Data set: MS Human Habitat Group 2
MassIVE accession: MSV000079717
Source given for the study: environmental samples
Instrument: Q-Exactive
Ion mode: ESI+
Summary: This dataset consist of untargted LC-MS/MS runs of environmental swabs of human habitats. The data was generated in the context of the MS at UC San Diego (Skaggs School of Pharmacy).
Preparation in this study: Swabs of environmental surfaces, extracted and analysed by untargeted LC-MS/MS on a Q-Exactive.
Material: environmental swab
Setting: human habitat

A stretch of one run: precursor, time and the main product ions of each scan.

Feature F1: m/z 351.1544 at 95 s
|m/z|height|
|:-:|:-:|
|83.051|105|
|84.082|53|
|93.071|144|
|95.050|111|
|99.045|107|
|107.087|88|
|109.066|96|
|111.046|100|
|116.071|69|
|120.082|102|
|121.040|667|
|135.082|131|
|136.077|94|
|137.061|79|
|139.040|98|
|139.052|256|
|165.093|76|
|166.088|90|
|333.144|658|
|334.153|153|
|335.159|187|
|351.154|1000|

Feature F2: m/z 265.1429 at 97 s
|m/z|height|
|:-:|:-:|
|95.050|407|
|105.070|419|
|109.065|428|
|119.086|593|
|121.065|370|
|131.086|356|
|135.080|909|
|145.101|376|
|147.082|435|
|159.080|457|
|159.117|530|
|161.096|571|
|165.093|507|
|173.096|351|
|175.075|1000|
|175.112|587|
|187.112|692|
|201.127|533|
|203.106|809|
|217.122|361|
|229.122|420|
|247.133|741|

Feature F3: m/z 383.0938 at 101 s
|m/z|height|
|:-:|:-:|
|84.082|37|
|93.071|39|
|95.051|85|
|99.046|104|
|109.066|75|
|110.073|98|
|116.072|41|
|123.046|76|
|123.082|45|
|127.051|37|
|128.072|79|
|138.056|46|
|139.041|61|
|139.051|37|
|141.056|38|
|153.093|37|
|181.052|91|
|183.115|141|
|249.080|90|
|265.007|85|
|338.212|103|
|383.093|1000|

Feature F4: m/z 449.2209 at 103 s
|m/z|height|
|:-:|:-:|
|116.071|41|
|331.173|135|
|346.183|459|
|347.187|90|
|372.162|40|
|389.189|1000|
|390.193|208|
|449.221|514|

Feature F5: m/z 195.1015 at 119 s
|m/z|height|
|:-:|:-:|
|91.055|266|
|93.070|564|
|95.050|424|
|99.044|260|
|105.070|277|
|107.049|845|
|107.086|428|
|109.065|350|
|119.086|340|
|125.060|294|
|135.044|475|
|135.080|1000|
|137.060|295|
|137.096|396|
|138.066|361|
|149.096|345|
|151.039|760|
|151.075|387|
|163.075|477|
|167.070|471|
|179.070|463|
|195.104|960|

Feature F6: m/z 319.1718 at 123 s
|m/z|height|
|:-:|:-:|
|86.097|44|
|93.070|35|
|95.050|40|
|95.087|33|
|97.065|37|
|99.045|51|
|109.066|48|
|111.082|43|
|114.055|68|
|123.081|40|
|125.062|34|
|127.039|33|
|139.077|29|
|149.096|29|
|151.039|35|
|163.112|40|
|177.055|39|
|209.120|29|
|242.139|34|
|267.163|41|
|287.161|31|
|319.172|1000|

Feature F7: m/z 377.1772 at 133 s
|m/z|height|
|:-:|:-:|
|81.071|11|
|83.051|11|
|93.070|15|
|95.051|19|
|97.066|14|
|99.044|17|
|109.066|13|
|109.103|10|
|120.082|10|
|121.040|17|
|121.065|12|
|123.082|14|
|137.060|12|
|167.073|13|
|181.050|17|
|193.052|14|
|207.065|17|
|319.167|12|
|331.172|16|
|359.167|18|
|361.171|28|
|377.178|1000|

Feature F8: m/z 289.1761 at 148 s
|m/z|height|
|:-:|:-:|
|81.070|322|
|85.040|499|
|89.035|269|
|93.070|225|
|95.050|257|
|95.087|237|
|97.066|262|
|99.044|376|
|107.086|305|
|109.065|245|
|121.066|235|
|121.101|218|
|123.044|327|
|123.081|232|
|133.101|247|
|139.039|500|
|149.096|251|
|199.135|216|
|209.153|358|
|210.152|275|
|227.168|246|
|289.176|1000|

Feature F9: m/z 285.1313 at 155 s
|m/z|height|
|:-:|:-:|
|81.070|96|
|93.070|76|
|95.050|116|
|95.087|95|
|97.065|120|
|99.044|201|
|101.060|94|
|105.070|76|
|107.086|121|
|109.065|135|
|114.092|106|
|119.086|83|
|121.101|79|
|123.081|105|
|127.075|77|
|135.082|88|
|163.111|131|
|181.122|135|
|233.117|81|
|249.184|78|
|251.132|132|
|285.131|1000|

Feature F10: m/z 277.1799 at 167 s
|m/z|height|
|:-:|:-:|
|81.070|608|
|93.070|1000|
|95.050|537|
|95.086|697|
|105.070|733|
|107.086|908|
|109.065|637|
|109.101|855|
|119.086|610|
|121.065|508|
|125.060|732|
|131.086|578|
|133.101|487|
|135.080|510|
|145.101|543|
|147.117|762|
|149.098|509|
|157.101|721|
|159.119|551|
|191.106|494|
|199.112|510|
|259.169|950|

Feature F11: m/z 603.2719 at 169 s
|m/z|height|
|:-:|:-:|
|227.058|142|
|245.069|817|
|246.073|89|
|263.080|511|
|264.084|59|
|415.164|1000|
|416.167|245|

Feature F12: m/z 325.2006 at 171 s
|m/z|height|
|:-:|:-:|
|76.041|115|
|81.071|127|
|85.066|107|
|93.071|133|
|95.051|126|
|95.087|167|
|99.046|196|
|107.087|163|
|109.066|156|
|109.103|135|
|111.082|101|
|115.077|113|
|117.093|253|
|119.087|96|
|121.103|107|
|123.082|144|
|125.098|150|
|133.103|115|
|149.098|109|
|163.114|98|
|309.229|110|
|325.204|1000|

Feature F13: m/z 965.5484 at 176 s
|m/z|height|
|:-:|:-:|
|81.035|6|
|95.050|7|
|107.050|5|
|137.061|6|
|181.050|24|
|965.549|1000|

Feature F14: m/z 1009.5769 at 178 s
|m/z|height|
|:-:|:-:|
|95.050|8|
|151.040|7|
|181.052|21|
|1009.575|1000|

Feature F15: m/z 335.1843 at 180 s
|m/z|height|
|:-:|:-:|
|81.070|70|
|85.065|64|
|93.071|99|
|95.050|113|
|95.086|61|
|97.065|66|
|99.044|117|
|105.070|86|
|107.086|109|
|109.066|90|
|114.092|149|
|119.086|68|
|121.065|68|
|123.082|72|
|125.098|61|
|131.087|82|
|133.101|90|
|135.080|88|
|145.103|63|
|149.096|134|
|177.091|102|
|335.182|1000|

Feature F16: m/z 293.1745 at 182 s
|m/z|height|
|:-:|:-:|
|81.070|560|
|93.070|752|
|95.086|799|
|99.044|757|
|105.070|437|
|107.086|1000|
|109.065|562|
|109.101|648|
|119.086|515|
|121.101|586|
|123.081|736|
|125.060|492|
|125.096|535|
|135.080|549|
|147.117|553|
|149.096|564|
|149.132|563|
|167.143|657|
|241.147|446|
|259.158|481|
|277.154|962|
|293.179|510|

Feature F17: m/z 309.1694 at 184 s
|m/z|height|
|:-:|:-:|
|81.070|527|
|83.050|507|
|93.070|750|
|95.050|698|
|95.086|562|
|99.044|948|
|105.070|535|
|107.086|885|
|109.065|693|
|109.101|699|
|119.086|586|
|121.101|595|
|123.081|821|
|125.096|839|
|127.075|853|
|127.112|654|
|133.101|478|
|135.080|595|
|145.101|531|
|149.096|573|
|163.112|476|
|309.173|1000|

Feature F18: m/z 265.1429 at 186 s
|m/z|height|
|:-:|:-:|
|81.070|328|
|93.071|400|
|95.050|345|
|95.086|387|
|97.065|348|
|99.044|529|
|105.070|332|
|107.086|472|
|109.065|429|
|109.101|419|
|111.081|326|
|119.086|390|
|121.101|349|
|123.081|347|
|137.096|331|
|145.103|301|
|147.117|317|
|149.098|335|
|161.096|377|
|247.138|284|
|249.152|304|
|265.146|1000|

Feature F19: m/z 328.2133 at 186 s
|m/z|height|
|:-:|:-:|
|81.070|665|
|85.065|458|
|93.070|603|
|95.050|771|
|95.086|1000|
|97.065|414|
|99.044|853|
|105.071|484|
|107.086|936|
|109.066|619|
|109.102|500|
|119.086|485|
|123.081|719|
|125.061|417|
|125.096|891|
|127.112|525|
|133.103|416|
|149.098|421|
|153.091|395|
|155.109|504|
|183.102|552|
|189.130|503|

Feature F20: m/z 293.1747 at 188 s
|m/z|height|
|:-:|:-:|
|81.070|595|
|93.070|752|
|95.050|525|
|95.086|735|
|99.044|1000|
|105.070|576|
|107.086|861|
|109.065|641|
|109.101|585|
|119.086|659|
|121.101|474|
|123.080|624|
|125.060|658|
|125.096|721|
|127.112|556|
|133.101|505|
|135.080|524|
|145.101|522|
|147.117|520|
|149.096|613|
|209.117|842|
|293.178|710|

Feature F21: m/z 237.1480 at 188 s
|m/z|height|
|:-:|:-:|
|81.070|431|
|93.070|476|
|95.050|363|
|95.086|308|
|105.070|380|
|107.086|333|
|109.065|555|
|119.086|319|
|121.065|349|
|123.081|313|
|131.086|328|
|133.101|340|
|139.075|478|
|149.096|285|
|151.075|296|
|153.091|286|
|159.117|659|
|161.096|324|
|173.132|362|
|201.127|482|
|219.138|874|
|237.152|1000|

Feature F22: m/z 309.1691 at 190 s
|m/z|height|
|:-:|:-:|
|81.070|190|
|93.070|219|
|95.050|180|
|95.086|175|
|99.046|257|
|101.060|297|
|107.086|250|
|109.065|221|
|109.101|277|
|119.086|182|
|121.065|141|
|121.101|195|
|123.081|230|
|125.096|263|
|127.075|145|
|127.112|156|
|133.101|163|
|135.081|157|
|137.096|170|
|145.101|148|
|149.096|165|
|309.167|1000|

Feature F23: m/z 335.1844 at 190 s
|m/z|height|
|:-:|:-:|
|81.070|92|
|85.065|88|
|93.070|120|
|95.050|141|
|95.086|86|
|97.065|79|
|99.044|126|
|105.070|104|
|107.086|165|
|109.065|128|
|109.101|92|
|119.087|87|
|121.065|98|
|123.081|107|
|125.098|143|
|131.086|76|
|133.101|102|
|135.080|110|
|145.101|92|
|149.098|113|
|317.179|80|
|335.183|1000|

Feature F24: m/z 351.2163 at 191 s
|m/z|height|
|:-:|:-:|
|81.070|85|
|93.070|127|
|95.050|102|
|95.086|109|
|99.044|176|
|105.070|91|
|107.086|152|
|109.065|154|
|109.102|88|
|111.081|86|
|119.086|89|
|123.081|108|
|125.096|183|
|135.080|107|
|145.101|87|
|149.098|104|
|153.091|99|
|165.091|86|
|189.115|167|
|227.131|184|
|235.094|124|
|351.221|1000|

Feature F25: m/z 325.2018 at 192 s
|m/z|height|
|:-:|:-:|
|81.070|734|
|93.070|738|
|95.050|694|
|95.086|865|
|97.065|553|
|99.044|941|
|105.070|501|
|107.086|866|
|109.065|898|
|109.101|621|
|111.081|645|
|119.086|539|
|121.066|509|
|121.101|598|
|123.081|791|
|125.098|639|
|135.080|563|
|137.060|816|
|145.101|518|
|149.096|503|
|163.075|559|
|325.205|1000|

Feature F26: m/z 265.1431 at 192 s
|m/z|height|
|:-:|:-:|
|81.070|562|
|85.065|453|
|93.070|672|
|95.050|549|
|95.086|521|
|99.045|894|
|105.070|412|
|107.086|568|
|109.065|645|
|109.102|500|
|119.086|506|
|121.101|428|
|123.081|455|
|137.096|440|
|145.101|480|
|149.096|467|
|161.096|407|
|165.091|600|
|173.060|470|
|205.125|404|
|247.132|420|
|265.147|1000|

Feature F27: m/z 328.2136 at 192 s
|m/z|height|
|:-:|:-:|
|81.070|963|
|83.050|540|
|93.071|760|
|95.050|638|
|95.087|1000|
|97.065|536|
|99.046|716|
|105.071|557|
|107.086|877|
|109.065|732|
|109.103|499|
|111.081|485|
|119.086|565|
|121.101|499|
|123.081|663|
|125.096|783|
|127.077|452|
|133.103|480|
|135.082|478|
|137.060|506|
|137.096|457|
|145.103|521|

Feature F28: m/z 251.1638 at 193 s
|m/z|height|
|:-:|:-:|
|81.070|582|
|85.065|784|
|93.070|1000|
|95.051|393|
|95.086|589|
|99.044|812|
|105.070|660|
|107.086|714|
|109.065|595|
|109.102|546|
|119.086|501|
|123.081|677|
|125.096|548|
|133.101|859|
|135.081|518|
|145.101|450|
|147.117|548|
|149.096|450|
|151.112|448|
|175.112|695|
|233.153|500|
|251.167|697|

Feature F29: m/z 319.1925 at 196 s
|m/z|height|
|:-:|:-:|
|81.070|784|
|85.065|539|
|93.070|770|
|95.050|634|
|95.086|754|
|99.046|718|
|105.070|742|
|107.086|892|
|109.065|928|
|109.101|742|
|119.087|616|
|123.081|576|
|133.103|709|
|135.080|688|
|145.103|840|
|149.096|965|
|157.101|636|
|161.096|612|
|241.159|917|
|259.169|562|
|301.180|583|
|319.196|1000|

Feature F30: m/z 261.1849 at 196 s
|m/z|height|
|:-:|:-:|
|81.070|872|
|91.055|421|
|93.070|871|
|95.050|512|
|95.086|740|
|105.070|1000|
|107.086|847|
|109.065|602|
|109.101|625|
|111.081|437|
|119.086|766|
|121.103|421|
|123.081|448|
|131.087|520|
|133.103|724|
|135.080|640|
|143.085|442|
|145.101|660|
|147.117|926|
|157.101|569|
|159.117|748|
|161.096|462|

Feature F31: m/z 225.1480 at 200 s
|m/z|height|
|:-:|:-:|
|81.070|262|
|85.065|874|
|93.070|302|
|95.050|209|
|95.086|328|
|99.044|420|
|105.070|245|
|107.086|537|
|109.065|372|
|109.101|397|
|119.086|237|
|121.101|346|
|123.081|640|
|125.096|319|
|133.101|373|
|147.117|231|
|149.096|481|
|151.112|254|
|155.107|906|
|180.138|314|
|207.138|590|
|225.152|1000|

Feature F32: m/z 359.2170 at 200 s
|m/z|height|
|:-:|:-:|
|81.070|722|
|83.050|590|
|83.086|1000|
|93.070|830|
|95.050|556|
|95.086|933|
|97.065|630|
|99.046|810|
|105.070|670|
|107.086|848|
|109.065|684|
|111.081|874|
|119.086|620|
|123.081|615|
|125.096|907|
|133.101|552|
|143.072|681|
|147.117|615|
|149.096|584|
|209.120|595|
|255.215|837|
|279.195|601|

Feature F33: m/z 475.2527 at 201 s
|m/z|height|
|:-:|:-:|
|81.071|31|
|83.051|29|
|89.061|47|
|93.072|25|
|95.051|42|
|95.087|39|
|97.067|28|
|99.046|52|
|105.072|29|
|107.087|48|
|109.067|38|
|109.103|27|
|111.046|25|
|119.087|28|
|121.103|25|
|123.082|37|
|125.098|49|
|133.086|30|
|135.082|35|
|145.103|27|
|149.098|32|
|475.251|1000|

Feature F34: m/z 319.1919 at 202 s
|m/z|height|
|:-:|:-:|
|81.070|624|
|85.065|629|
|93.070|802|
|95.051|488|
|95.086|624|
|97.065|501|
|99.044|715|
|105.070|625|
|107.086|783|
|109.065|711|
|109.102|531|
|119.086|627|
|123.081|494|
|133.101|703|
|135.080|626|
|145.101|977|
|149.096|696|
|157.101|520|
|159.117|539|
|205.122|466|
|301.180|576|
|319.195|1000|

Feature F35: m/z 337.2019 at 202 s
|m/z|height|
|:-:|:-:|
|81.070|267|
|83.050|274|
|93.070|338|
|95.050|271|
|95.086|292|
|99.044|315|
|105.070|259|
|107.086|392|
|109.066|344|
|111.081|201|
|119.086|277|
|123.081|245|
|125.096|232|
|133.101|312|
|135.081|242|
|139.075|200|
|145.101|230|
|147.117|289|
|149.096|251|
|175.112|245|
|301.179|225|
|337.198|1000|

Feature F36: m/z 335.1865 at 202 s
|m/z|height|
|:-:|:-:|
|81.070|108|
|85.066|80|
|93.070|125|
|95.050|112|
|95.086|111|
|99.044|115|
|101.060|107|
|105.070|112|
|107.086|151|
|109.065|98|
|109.101|87|
|111.081|78|
|119.086|88|
|121.065|91|
|123.082|107|
|125.096|129|
|133.101|108|
|135.080|114|
|145.103|102|
|149.096|142|
|161.096|77|
|335.183|1000|

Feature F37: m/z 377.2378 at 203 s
|m/z|height|
|:-:|:-:|
|81.070|616|
|83.050|495|
|93.071|660|
|95.050|577|
|95.087|784|
|97.065|471|
|99.044|723|
|105.070|554|
|107.086|856|
|109.065|620|
|109.102|591|
|119.086|615|
|121.066|447|
|121.101|463|
|123.081|582|
|125.096|1000|
|133.101|536|
|135.081|561|
|145.101|484|
|147.117|499|
|149.098|555|
|245.142|842|

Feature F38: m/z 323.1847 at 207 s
|m/z|height|
|:-:|:-:|
|81.070|304|
|83.050|238|
|91.055|224|
|93.070|345|
|95.050|287|
|95.086|320|
|99.044|362|
|105.070|240|
|107.086|344|
|109.066|343|
|109.101|225|
|111.082|219|
|123.081|361|
|125.098|266|
|133.101|287|
|135.080|422|
|139.075|241|
|145.103|246|
|149.096|246|
|153.091|222|
|161.096|222|
|323.182|1000|

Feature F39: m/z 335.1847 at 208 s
|m/z|height|
|:-:|:-:|
|81.070|46|
|85.065|41|
|93.070|64|
|95.050|50|
|95.086|49|
|99.046|51|
|105.070|58|
|107.086|84|
|109.065|59|
|109.102|41|
|111.081|41|
|119.086|47|
|121.065|45|
|121.101|40|
|123.081|64|
|125.096|68|
|133.101|48|
|135.080|62|
|145.101|42|
|149.096|74|
|161.096|39|
|335.183|1000|

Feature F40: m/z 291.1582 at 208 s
|m/z|height|
|:-:|:-:|
|81.070|579|
|83.050|463|
|93.070|754|
|95.050|486|
|95.086|691|
|105.070|630|
|107.086|1000|
|109.065|694|
|119.086|709|
|121.065|489|
|123.081|820|
|125.060|490|
|125.096|674|
|133.101|573|
|135.080|826|
|145.101|555|
|149.096|711|
|151.075|464|
|161.096|595|
|189.091|496|
|207.101|727|
|273.153|565|

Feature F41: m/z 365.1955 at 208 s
|m/z|height|
|:-:|:-:|
|81.070|212|
|83.050|216|
|93.070|283|
|95.050|313|
|95.086|185|
|99.044|482|
|105.070|236|
|107.086|354|
|109.065|297|
|111.044|193|
|111.081|207|
|119.086|252|
|121.101|209|
|123.081|260|
|133.101|198|
|135.081|245|
|145.103|193|
|149.096|226|
|165.093|190|
|183.102|192|
|201.112|464|
|365.200|1000|

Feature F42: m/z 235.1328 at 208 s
|m/z|height|
|:-:|:-:|
|81.070|594|
|93.070|716|
|95.050|463|
|95.086|605|
|105.070|658|
|107.086|1000|
|109.065|522|
|109.101|509|
|111.081|550|
|119.086|552|
|121.101|422|
|125.096|463|
|131.086|457|
|133.101|608|
|145.101|521|
|147.117|976|
|157.101|485|
|159.117|558|
|189.164|416|
|217.123|529|
|217.162|467|
|235.135|724|

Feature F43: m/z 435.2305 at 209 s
|m/z|height|
|:-:|:-:|
|81.071|758|
|83.050|566|
|89.060|589|
|93.071|890|
|95.050|928|
|95.086|882|
|97.065|642|
|99.045|715|
|107.086|1000|
|109.065|888|
|109.103|605|
|111.081|617|
|119.086|562|
|123.081|904|
|125.098|807|
|135.080|526|
|145.101|527|
|149.096|771|
|151.077|559|
|167.070|932|
|213.115|738|
|377.237|641|

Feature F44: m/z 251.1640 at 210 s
|m/z|height|
|:-:|:-:|
|81.070|328|
|85.065|384|
|93.070|547|
|95.086|299|
|99.044|1000|
|105.070|428|
|107.086|456|
|109.065|387|
|109.102|420|
|123.081|373|
|131.086|362|
|133.101|485|
|145.101|641|
|147.117|314|
|173.096|476|
|175.112|307|
|187.112|670|
|191.107|383|
|205.122|357|
|215.107|597|
|247.085|367|
|251.167|854|

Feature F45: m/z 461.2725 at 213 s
|m/z|height|
|:-:|:-:|
|81.070|95|
|83.050|89|
|85.065|79|
|89.060|81|
|93.070|112|
|95.050|118|
|95.086|108|
|99.046|132|
|105.070|88|
|107.086|153|
|109.065|126|
|109.103|102|
|111.081|71|
|119.086|87|
|121.101|76|
|123.081|97|
|125.096|154|
|133.102|80|
|135.081|94|
|145.103|75|
|149.096|110|
|461.271|1000|

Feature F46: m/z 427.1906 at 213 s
|m/z|height|
|:-:|:-:|
|81.070|111|
|83.050|91|
|93.070|131|
|95.050|107|
|95.086|98|
|99.044|147|
|105.070|89|
|107.086|127|
|109.065|118|
|109.102|87|
|111.081|92|
|119.086|101|
|121.065|81|
|123.081|104|
|125.096|165|
|127.075|85|
|139.075|153|
|145.103|81|
|149.096|97|
|167.070|88|
|177.054|100|
|427.193|1000|

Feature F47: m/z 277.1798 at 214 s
|m/z|height|
|:-:|:-:|
|81.070|575|
|93.070|947|
|95.086|693|
|97.065|453|
|105.070|747|
|107.086|729|
|109.065|655|
|109.101|839|
|119.086|570|
|121.065|572|
|121.101|508|
|123.081|510|
|131.086|552|
|133.103|621|
|139.075|486|
|145.101|636|
|147.117|488|
|157.101|689|
|159.119|483|
|191.106|497|
|259.169|582|
|277.184|1000|

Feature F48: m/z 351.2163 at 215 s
|m/z|height|
|:-:|:-:|
|81.070|210|
|93.070|250|
|95.051|155|
|95.086|197|
|97.065|149|
|99.044|311|
|101.060|649|
|107.086|252|
|109.065|200|
|111.081|167|
|119.086|178|
|121.101|166|
|123.081|177|
|125.096|158|
|133.101|174|
|135.080|157|
|149.096|200|
|165.091|150|
|183.102|191|
|293.174|222|
|333.208|153|
|351.214|1000|

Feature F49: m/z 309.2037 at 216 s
|m/z|height|
|:-:|:-:|
|81.070|519|
|85.065|411|
|93.070|563|
|95.086|473|
|99.044|891|
|105.070|477|
|107.049|437|
|107.086|644|
|109.065|572|
|109.101|554|
|119.086|454|
|121.101|523|
|123.081|820|
|125.096|628|
|127.075|414|
|133.065|459|
|133.101|419|
|137.060|549|
|162.067|426|
|163.112|556|
|291.200|654|
|309.204|1000|

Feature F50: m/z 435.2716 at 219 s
|m/z|height|
|:-:|:-:|
|81.070|855|
|83.050|653|
|93.070|917|
|95.050|674|
|95.086|898|
|99.044|760|
|105.070|803|
|107.086|1000|
|109.065|787|
|109.102|733|
|119.086|708|
|121.101|576|
|123.081|754|
|125.096|850|
|133.101|686|
|145.101|713|
|147.117|539|
|149.096|883|
|167.070|705|
|181.049|579|
|335.183|954|
|377.235|894|

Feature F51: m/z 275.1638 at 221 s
|m/z|height|
|:-:|:-:|
|81.070|391|
|83.050|942|
|93.070|579|
|95.086|401|
|105.070|499|
|107.086|874|
|109.065|368|
|109.101|388|
|119.086|511|
|121.065|813|
|121.101|335|
|125.060|322|
|131.086|440|
|133.101|402|
|135.080|1000|
|145.101|436|
|149.096|703|
|159.080|389|
|161.096|330|
|173.096|584|
|197.132|350|
|257.157|350|

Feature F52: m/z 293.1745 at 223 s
|m/z|height|
|:-:|:-:|
|81.070|730|
|93.070|843|
|95.050|636|
|95.086|757|
|99.044|674|
|105.070|750|
|107.086|944|
|109.065|634|
|109.101|725|
|119.086|725|
|121.101|657|
|123.081|804|
|125.060|592|
|125.096|665|
|127.112|519|
|133.101|610|
|135.080|534|
|145.101|633|
|147.117|568|
|149.098|685|
|151.112|547|
|293.178|1000|

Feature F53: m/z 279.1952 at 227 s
|m/z|height|
|:-:|:-:|
|81.070|423|
|93.070|473|
|95.086|524|
|105.070|429|
|107.086|436|
|109.065|389|
|109.101|433|
|119.086|357|
|121.101|272|
|123.081|330|
|133.101|472|
|135.080|248|
|135.117|258|
|145.101|372|
|147.117|255|
|159.117|376|
|175.112|323|
|193.122|275|
|201.164|275|
|205.122|258|
|243.174|282|
|261.185|1000|

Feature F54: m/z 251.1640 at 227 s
|m/z|height|
|:-:|:-:|
|81.070|754|
|85.065|530|
|93.070|867|
|95.086|788|
|105.070|445|
|107.086|576|
|109.065|452|
|109.101|518|
|111.081|503|
|119.086|455|
|123.081|543|
|125.096|562|
|133.101|1000|
|147.117|554|
|151.112|512|
|157.101|515|
|169.122|947|
|175.112|704|
|189.127|639|
|217.122|911|
|235.136|494|
|251.168|985|

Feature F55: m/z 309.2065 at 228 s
|m/z|height|
|:-:|:-:|
|81.070|791|
|93.070|784|
|95.050|514|
|95.086|827|
|99.044|849|
|99.081|536|
|105.071|510|
|107.086|898|
|109.065|597|
|109.101|1000|
|111.081|599|
|119.086|633|
|121.101|642|
|123.081|792|
|125.096|887|
|127.112|766|
|133.101|652|
|137.096|559|
|145.103|515|
|149.096|691|
|205.122|643|
|291.205|969|

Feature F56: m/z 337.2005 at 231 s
|m/z|height|
|:-:|:-:|
|81.070|154|
|93.070|168|
|95.050|145|
|95.086|178|
|99.044|111|
|105.070|113|
|107.086|198|
|109.065|141|
|109.102|127|
|119.086|110|
|121.101|105|
|123.081|150|
|125.096|110|
|133.101|133|
|135.080|111|
|135.117|106|
|145.101|109|
|149.098|107|
|153.091|95|
|159.117|100|
|275.164|167|
|337.198|1000|

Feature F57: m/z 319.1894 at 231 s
|m/z|height|
|:-:|:-:|
|81.070|448|
|83.086|313|
|85.065|634|
|91.055|529|
|93.070|374|
|95.050|345|
|95.086|379|
|99.044|409|
|105.070|355|
|107.086|448|
|109.065|312|
|111.081|428|
|115.076|385|
|119.087|360|
|123.081|303|
|129.091|677|
|133.101|371|
|135.081|326|
|145.101|389|
|149.096|344|
|175.099|403|
|319.194|1000|

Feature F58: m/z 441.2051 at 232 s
|m/z|height|
|:-:|:-:|
|81.070|873|
|83.050|550|
|93.070|865|
|95.050|752|
|95.086|890|
|99.044|960|
|105.070|700|
|107.086|1000|
|109.065|709|
|109.101|823|
|111.081|531|
|119.086|763|
|121.065|526|
|121.101|630|
|123.081|743|
|125.096|829|
|133.101|815|
|135.081|639|
|143.107|924|
|145.101|649|
|149.096|812|
|153.091|591|

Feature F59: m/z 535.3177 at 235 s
|m/z|height|
|:-:|:-:|
|81.070|623|
|83.050|481|
|89.060|549|
|93.070|621|
|95.050|658|
|95.086|506|
|97.065|487|
|99.044|546|
|105.070|467|
|107.086|877|
|109.065|531|
|109.102|477|
|119.085|455|
|123.081|497|
|125.096|1000|
|133.101|434|
|137.060|457|
|145.101|439|
|149.096|458|
|213.111|459|
|227.127|717|
|373.185|550|

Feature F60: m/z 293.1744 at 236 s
|m/z|height|
|:-:|:-:|
|81.070|587|
|91.055|377|
|93.070|596|
|95.050|540|
|95.086|721|
|99.044|718|
|105.070|570|
|107.086|780|
|109.065|446|
|109.101|551|
|119.086|511|
|121.101|465|
|123.081|476|
|125.060|372|
|125.096|569|
|133.101|486|
|145.101|428|
|147.117|381|
|149.098|423|
|151.112|373|
|275.205|483|
|293.178|1000|

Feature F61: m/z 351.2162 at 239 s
|m/z|height|
|:-:|:-:|
|81.070|184|
|93.070|164|
|95.050|104|
|95.087|203|
|97.065|103|
|97.103|95|
|99.044|170|
|105.071|119|
|107.086|192|
|109.065|142|
|109.101|125|
|111.082|114|
|119.086|133|
|121.066|104|
|121.101|130|
|123.081|135|
|125.098|172|
|133.101|102|
|135.080|121|
|149.098|124|
|333.211|100|
|351.214|1000|

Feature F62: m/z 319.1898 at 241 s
|m/z|height|
|:-:|:-:|
|81.070|667|
|85.065|497|
|91.055|1000|
|93.070|595|
|95.086|557|
|99.045|620|
|101.061|439|
|105.070|426|
|107.086|612|
|109.066|461|
|111.044|436|
|119.086|460|
|121.101|484|
|129.055|362|
|133.101|461|
|139.113|394|
|145.101|600|
|149.096|376|
|157.124|379|
|159.117|490|
|205.122|426|
|319.194|1000|

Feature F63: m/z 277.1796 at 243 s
|m/z|height|
|:-:|:-:|
|81.070|740|
|91.055|771|
|93.070|973|
|95.086|802|
|105.070|1000|
|107.086|920|
|109.065|547|
|109.101|559|
|111.081|549|
|117.070|522|
|119.087|601|
|121.101|743|
|123.081|461|
|131.086|471|
|133.101|770|
|135.117|601|
|145.101|562|
|147.117|522|
|157.103|554|
|175.114|492|
|233.133|703|
|259.170|692|
